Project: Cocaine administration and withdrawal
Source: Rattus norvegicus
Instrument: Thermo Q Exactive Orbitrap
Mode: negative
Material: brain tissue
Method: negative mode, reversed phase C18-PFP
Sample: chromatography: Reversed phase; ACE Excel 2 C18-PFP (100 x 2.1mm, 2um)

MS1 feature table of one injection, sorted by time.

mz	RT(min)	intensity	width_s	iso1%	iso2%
728.8	5.59	2.8e4	2	-	-
475.4	5.59	2.1e4	3	-	-
709.5	5.59	1.8e4	2	-	-
911.5	5.59	1.7e4	4	-	-
581.6	5.59	1.7e4	5	-	-
640.1	5.59	1.5e4	4	-	-
935.0	5.59	1.5e4	2	-	-
794.3	5.59	1.5e4	6	71	-
721.3	5.59	1.3e4	3	-	-
241.3	5.59	1.3e4	7	-	-
809.5	5.59	1.3e4	5	-	-
169.1	5.59	1.3e4	3	-	-
859.5	5.59	1.2e4	2	-	-
577.5	5.59	1.1e4	2	-	-
225.3	5.59	1.0e4	3	-	-
706.7	5.59	9.9e3	3	-	-
642.3	5.59	8.9e3	4	-	-
669.6	5.59	8.7e3	6	-	-
753.3	5.59	8.4e3	2	-	-
425.5	5.59	6.6e3	7	-	-
482.5	5.59	6.1e3	6	-	-
675.7	5.60	3.2e4	2	57	-
673.3	5.60	2.6e4	3	-	-
994.3	5.60	2.1e4	4	-	-
981.3	5.60	1.9e4	7	-	-
411.3	5.60	1.8e4	2	-	-
919.8	5.60	1.7e4	4	-	-
946.6	5.60	1.7e4	4	-	-
401.4	5.60	1.7e4	2	-	-
863.9	5.60	1.7e4	2	-	-
773.6	5.60	1.6e4	6	-	-
519.5	5.60	1.5e4	3	-	-
652.5	5.60	1.3e4	4	-	-
231.3	5.60	1.3e4	2	-	-
327.2	5.60	1.3e4	3	-	-
668.1	5.60	1.3e4	2	-	-
756.7	5.60	1.3e4	4	-	-
361.3	5.60	1.0e4	6	-	-
511.4	5.60	8.9e3	3	-	-
465.5	5.60	7.9e3	2	-	-
544.3	5.60	6.3e3	2	-	-
792.6	5.60	3.0e4	2	-	-
628.7	5.60	2.8e4	2	-	-
351.3	5.60	2.4e4	3	-	-
978.3	5.60	2.3e4	3	95	-
404.3	5.60	2.1e4	3	-	-
399.0	5.60	2.0e4	7	-	-
867.1	5.60	2.0e4	4	-	-
820.3	5.60	2.0e4	2	-	-
259.3	5.60	1.6e4	2	-	-
824.7	5.60	1.6e4	5	-	-
661.2	5.60	1.6e4	7	-	-
595.9	5.60	1.5e4	3	-	-
249.3	5.60	1.5e4	2	-	-
865.3	5.60	1.5e4	8	-	-
961.7	5.60	1.4e4	3	-	-
772.6	5.60	1.3e4	3	-	-
509.7	5.60	1.3e4	2	-	-
988.3	5.60	1.3e4	2	-	-
448.4	5.60	1.3e4	5	-	-
822.4	5.60	1.3e4	7	-	-
539.4	5.60	1.2e4	2	-	-
395.6	5.60	1.2e4	3	-	-
814.6	5.60	1.1e4	3	-	-
550.7	5.60	1.1e4	3	-	-
744.7	5.60	1.0e4	11	-	-
997.7	5.60	1.0e4	8	-	-
408.3	5.60	9.0e3	2	-	-
679.1	5.60	8.9e3	8	-	-
868.7	5.60	8.3e3	4	-	-
908.7	5.60	8.2e3	2	-	-
614.7	5.61	3.7e4	2	-	-
922.7	5.61	3.0e4	4	-	-
957.9	5.61	2.9e4	2	-	-
629.2	5.61	2.8e4	2	-	-
699.6	5.61	2.2e4	2	-	-
870.5	5.61	2.1e4	7	-	-
917.4	5.61	2.0e4	5	-	-
730.5	5.61	1.9e4	3	-	-
370.4	5.61	1.9e4	2	-	-
811.8	5.61	1.8e4	4	-	-
450.8	5.61	1.8e4	2	-	-
683.8	5.61	1.7e4	4	-	-
397.0	5.61	1.5e4	2	-	-
731.8	5.61	1.5e4	4	-	-
671.4	5.61	1.5e4	4	-	-
122.0	5.61	1.5e4	3	-	-
712.6	5.61	1.5e4	4	-	-
85.0	5.61	1.5e4	4	-	-
686.9	5.61	1.4e4	2	-	-
910.1	5.61	1.4e4	3	-	-
880.7	5.61	1.3e4	3	-	-
413.2	5.61	1.3e4	2	-	-
825.2	5.61	1.3e4	3	-	-
590.7	5.61	1.2e4	4	-	-
672.5	5.61	1.2e4	4	-	-
464.4	5.61	1.1e4	3	-	-
529.3	5.61	1.1e4	4	-	-
323.3	5.61	1.1e4	3	-	-
580.5	5.61	1.1e4	3	-	-
